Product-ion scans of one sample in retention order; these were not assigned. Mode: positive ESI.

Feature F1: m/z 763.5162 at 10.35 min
strong (>30%): 101.073 102.130
medium (5-30%): 98.072 102.073 103.135 127.124 164.021 210.143 231.216 267.191 281.267 282.311 472.994 546.427

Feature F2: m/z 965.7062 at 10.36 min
strong (>30%): 685.461 749.495 750.499 837.589 838.593
medium (5-30%): 335.216 525.356 653.475 697.464 725.502 819.579 820.579 877.611 878.615

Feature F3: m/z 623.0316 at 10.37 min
strong (>30%): 477.987 540.006 623.030
medium (5-30%): 291.940 353.957 393.973 413.974 415.967 455.982 475.996 541.011 558.021 559.010 620.697

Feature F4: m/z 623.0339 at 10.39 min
strong (>30%): 393.970 477.988 540.006 623.034
medium (5-30%): 300.328 331.950 351.956 413.977 415.967 455.989 475.987 541.004 558.017 620.696

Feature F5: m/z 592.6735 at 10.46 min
strong (>30%): 592.673
medium (5-30%): 356.393 590.654
weak (<5%): 208.017 282.315 284.350 310.360 315.309 340.393 350.374 381.983 549.400 574.584 576.640

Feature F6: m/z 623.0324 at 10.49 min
strong (>30%): 393.968 477.990 540.003 623.035
medium (5-30%): 331.955 351.963 395.971 413.979 415.967 455.986 475.989 478.996 558.013 620.714

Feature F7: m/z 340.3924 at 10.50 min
strong (>30%): 340.393
medium (5-30%): 254.284
weak (<5%): 130.040 183.059 212.231 272.287

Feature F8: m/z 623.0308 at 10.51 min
strong (>30%): 477.993 540.004 620.704 623.032
medium (5-30%): 300.323 351.953 393.973 395.971 413.975 415.968 455.991 475.989 541.008 558.023

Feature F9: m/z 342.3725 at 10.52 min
strong (>30%): 340.393
medium (5-30%): 254.285 272.292
weak (<5%): 256.297

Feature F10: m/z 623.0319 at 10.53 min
strong (>30%): 477.990 540.006 623.037
medium (5-30%): 291.944 331.957 393.971 413.978 415.968 455.989 475.991 478.986 541.000 558.024 620.701

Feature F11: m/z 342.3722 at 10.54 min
strong (>30%): 340.392
medium (5-30%): 254.282 255.248 256.298 272.293 273.291

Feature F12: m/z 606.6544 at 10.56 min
strong (>30%): 606.651
medium (5-30%): 282.315 296.335 323.328 328.359 356.384 591.666 604.656
weak (<5%): 123.111 294.316 404.284 489.409 590.641 604.481

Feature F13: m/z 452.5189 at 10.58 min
strong (>30%): 452.517
medium (5-30%): 200.231 282.314 300.327 356.393
weak (<5%): 149.029 156.180 223.088 283.325 326.340 336.160 338.369 385.237

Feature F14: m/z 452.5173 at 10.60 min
strong (>30%): 452.517
medium (5-30%): 200.237 284.332 300.325
weak (<5%): 98.098 187.037 198.199 200.202 228.235 285.322 312.327 338.378 434.466 435.467

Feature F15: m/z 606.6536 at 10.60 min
strong (>30%): 606.655
medium (5-30%): 267.265 268.265 269.089 294.318 324.303 328.349 339.376 352.360 591.644 603.488 604.642
weak (<5%): 337.209 338.389

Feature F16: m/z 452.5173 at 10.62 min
strong (>30%): 452.516
medium (5-30%): 170.192 200.238 256.251 282.316 284.327 300.327 434.472 450.483
weak (<5%): 144.177 285.337 301.323 382.413 383.408

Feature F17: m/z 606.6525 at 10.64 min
strong (>30%): 606.657
medium (5-30%): 282.314 284.329 328.356
weak (<5%): 96.087 233.024 294.307 323.330 324.328 352.387 354.371 590.603 603.443 604.628

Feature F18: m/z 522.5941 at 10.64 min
strong (>30%): 522.595
medium (5-30%): 239.232 256.299 268.308 269.296 270.290 270.314 272.292 282.321 296.324 299.344 352.347 370.370 520.575

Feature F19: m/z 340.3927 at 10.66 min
strong (>30%): 340.391
medium (5-30%): 254.284 272.297 282.317
weak (<5%): 212.234 293.117 338.385

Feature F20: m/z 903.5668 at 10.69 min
strong (>30%): 492.253 520.245 606.288 607.281 903.563
medium (5-30%): 460.229 493.254 519.253 521.250 548.275 575.261 885.565 886.567 887.565

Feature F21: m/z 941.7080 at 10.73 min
strong (>30%): 335.217 701.502 765.524 853.614 854.616
medium (5-30%): 611.465 629.476 671.472 683.486 685.487 766.526 835.601 836.600 941.721

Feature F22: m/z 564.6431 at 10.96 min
strong (>30%): 564.642
weak (<5%): 267.268 280.269 282.283 284.292 310.310 311.306 312.334 325.313 327.365 328.364 340.400 520.542 562.623

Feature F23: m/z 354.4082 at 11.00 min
strong (>30%): 354.408
medium (5-30%): 300.326
weak (<5%): 282.313 301.335 310.351

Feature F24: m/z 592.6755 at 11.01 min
strong (>30%): 592.673
medium (5-30%): 356.385 590.656
weak (<5%): 115.971 163.147 260.136 280.055 284.320 323.328 327.311 338.368 340.395 357.391 590.595

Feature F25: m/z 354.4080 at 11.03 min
strong (>30%): 354.408
medium (5-30%): 300.326
weak (<5%): 254.284 282.315 301.325

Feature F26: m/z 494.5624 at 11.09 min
strong (>30%): 494.561
medium (5-30%): 184.194 242.295 268.288 284.325 296.993 300.327 301.295 307.820 492.544
weak (<5%): 267.265 318.787

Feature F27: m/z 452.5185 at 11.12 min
strong (>30%): 452.515
medium (5-30%): 200.236 282.323 284.337 300.326
weak (<5%): 114.094 116.085 212.243 224.132 243.282 285.342 324.357 352.392 366.371

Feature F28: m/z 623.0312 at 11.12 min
strong (>30%): 475.992 477.987 540.006 623.038
medium (5-30%): 125.991 331.947 351.950 413.973 415.972 455.985 558.021 604.628 620.716 621.413

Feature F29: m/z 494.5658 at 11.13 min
strong (>30%): 494.564
medium (5-30%): 149.131 282.316 284.330 300.324
weak (<5%): 123.038 135.968 209.082 247.126 285.323 363.137 376.249 492.541

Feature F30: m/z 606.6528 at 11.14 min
strong (>30%): 606.655
medium (5-30%): 251.269 268.270 273.142 282.322 286.314 310.341 323.328 328.352 353.386 375.245 590.700 604.668

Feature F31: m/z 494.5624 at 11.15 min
strong (>30%): 494.557
medium (5-30%): 170.154 175.191 217.103 268.298 282.313 297.332 300.318
weak (<5%): 170.984 173.129 189.000 239.238 272.314 301.315

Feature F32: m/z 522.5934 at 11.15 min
strong (>30%): 522.595
medium (5-30%): 199.026 258.975 268.291 269.309 270.312 272.288 284.326 296.323 296.341 323.323 506.561 520.580
weak (<5%): 299.339

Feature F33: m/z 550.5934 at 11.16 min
strong (>30%): 550.589
medium (5-30%): 267.268 296.326 297.335 356.386 534.601
weak (<5%): 268.280 270.315 272.293 284.331 298.327 300.325 338.382 548.577

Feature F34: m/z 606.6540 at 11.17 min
strong (>30%): 606.650
medium (5-30%): 97.101 123.124 282.276 328.357 338.379 604.668
weak (<5%): 125.132 165.079 253.271 353.405 356.306 502.372 551.338

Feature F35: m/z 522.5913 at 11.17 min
strong (>30%): 522.596
medium (5-30%): 230.192 240.243 268.295 270.280 271.316 284.323 296.329 354.370 370.374 438.995 506.566
weak (<5%): 214.130 351.183

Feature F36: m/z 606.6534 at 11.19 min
strong (>30%): 606.655
medium (5-30%): 110.102 254.295 265.149 282.308 298.355 301.303 310.352 312.359 328.352 329.357 352.391 480.192 604.651

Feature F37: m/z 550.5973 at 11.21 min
strong (>30%): 550.593
medium (5-30%): 268.280 283.324 296.332 298.305 356.391
weak (<5%): 239.241 245.126 267.260 267.283 270.714 272.291 284.312 548.591

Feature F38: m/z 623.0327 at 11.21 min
strong (>30%): 393.970 477.990 540.005 623.032
medium (5-30%): 282.281 331.952 391.973 413.984 415.964 455.990 541.006 558.025 620.701 621.412

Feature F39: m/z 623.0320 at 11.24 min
strong (>30%): 300.325 393.973 475.990 477.992 540.006 620.704 623.034
medium (5-30%): 269.930 331.956 415.975 455.980 457.975 541.008 558.019

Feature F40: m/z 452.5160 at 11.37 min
strong (>30%): 452.516
medium (5-30%): 172.206 187.040 282.307 284.328 300.325 338.377
weak (<5%): 115.050 133.974 184.956 324.363 450.461

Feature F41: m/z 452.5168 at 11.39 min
strong (>30%): 452.516
medium (5-30%): 95.087 168.134 170.190 207.129 212.245 284.321 300.321 301.326 340.385 391.212

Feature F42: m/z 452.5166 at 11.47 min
strong (>30%): 452.517
medium (5-30%): 200.239 262.053 282.278 282.315 284.333 301.324 392.434
weak (<5%): 130.127 149.127 228.270 299.308 340.394

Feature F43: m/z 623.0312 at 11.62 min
strong (>30%): 540.004 623.034
medium (5-30%): 351.948 356.390 393.971 413.969 455.988 457.976 475.997 477.990 558.017 620.657 620.699 621.398

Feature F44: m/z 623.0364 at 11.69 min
strong (>30%): 477.991 540.005 558.017 620.704 623.030
medium (5-30%): 274.934 289.938 331.946 393.974 413.970 415.975 455.979 475.997 541.014

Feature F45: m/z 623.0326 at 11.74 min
strong (>30%): 475.996 477.985 540.007 558.010 623.032
medium (5-30%): 168.003 287.950 351.952 393.977 413.974 415.981 455.977 541.004 620.696

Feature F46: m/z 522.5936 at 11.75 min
strong (>30%): 522.591
medium (5-30%): 111.121 135.972 150.971 181.084 200.239 223.059 225.053 235.039 239.238 268.293 270.307 284.321 296.330

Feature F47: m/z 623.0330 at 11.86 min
strong (>30%): 540.005 558.025 623.032
medium (5-30%): 289.933 300.318 309.954 393.978 415.968 455.993 475.989 477.985 541.008 620.660 620.702

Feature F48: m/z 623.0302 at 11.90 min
strong (>30%): 413.963 477.986 540.007 620.712 623.031
medium (5-30%): 274.925 291.936 329.963 351.958 393.962 415.972 455.982 541.016 558.016

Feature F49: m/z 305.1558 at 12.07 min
strong (>30%): 305.154
medium (5-30%): 303.181
weak (<5%): 191.070 203.124 213.238 287.154 293.323

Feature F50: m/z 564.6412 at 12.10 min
strong (>30%): 564.642
weak (<5%): 256.295 282.279 283.277 284.334 285.351 296.328 299.303 310.309 311.319 312.358 328.363 539.964 562.626

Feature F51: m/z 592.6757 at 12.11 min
strong (>30%): 592.674
medium (5-30%): 356.384 590.654
weak (<5%): 239.242 254.283 265.246 270.270 284.307 284.332 313.309 326.380 328.352 338.378 340.387

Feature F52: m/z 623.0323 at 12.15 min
strong (>30%): 477.989 540.006 623.032
medium (5-30%): 289.946 291.940 331.953 351.959 393.972 413.974 415.971 455.986 475.991 541.010 558.016

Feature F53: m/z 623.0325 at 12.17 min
strong (>30%): 540.004 623.032
medium (5-30%): 289.944 331.952 351.961 393.970 413.977 415.973 455.986 475.992 477.989 478.986 541.006 558.017

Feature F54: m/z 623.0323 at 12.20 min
strong (>30%): 477.989 540.005 558.018 623.033
medium (5-30%): 289.944 329.958 331.954 333.951 393.971 413.979 415.971 455.987 475.992 541.007

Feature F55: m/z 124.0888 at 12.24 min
strong (>30%): 124.089
medium (5-30%): 107.064 122.098
weak (<5%): 106.070 107.042 108.069

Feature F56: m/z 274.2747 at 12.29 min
strong (>30%): 274.272
medium (5-30%): 124.089 148.087 189.112 216.077 230.142 231.122 231.145 254.249 256.262 257.263
weak (<5%): 110.077 159.104 162.095

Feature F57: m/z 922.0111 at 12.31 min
strong (>30%): 922.010
medium (5-30%): 226.947
weak (<5%): 216.912 275.171 296.253 349.220 384.952 524.829 534.710 564.752 565.966 574.763 601.240 784.884

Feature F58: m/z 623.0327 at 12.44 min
strong (>30%): 477.989 540.006 558.017 623.032
medium (5-30%): 289.942 331.953 351.959 393.971 413.976 415.970 455.987 457.983 475.995 541.008

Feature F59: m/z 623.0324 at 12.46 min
strong (>30%): 477.988 540.005 558.016 623.032
medium (5-30%): 289.942 331.952 351.959 393.970 413.975 415.972 455.986 457.981 475.992 541.009

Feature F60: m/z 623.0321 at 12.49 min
strong (>30%): 477.988 540.006 558.017 623.032
medium (5-30%): 331.953 351.959 353.956 393.971 413.975 415.971 455.988 457.984 475.992 541.009

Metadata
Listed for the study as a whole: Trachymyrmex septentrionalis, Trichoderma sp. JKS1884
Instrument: maXis
Extract: dichloromethane:methanol 2:1
Material: fungus garden
Treatment: Trichoderma sp. JKS1884
Time: day 2
Dataset: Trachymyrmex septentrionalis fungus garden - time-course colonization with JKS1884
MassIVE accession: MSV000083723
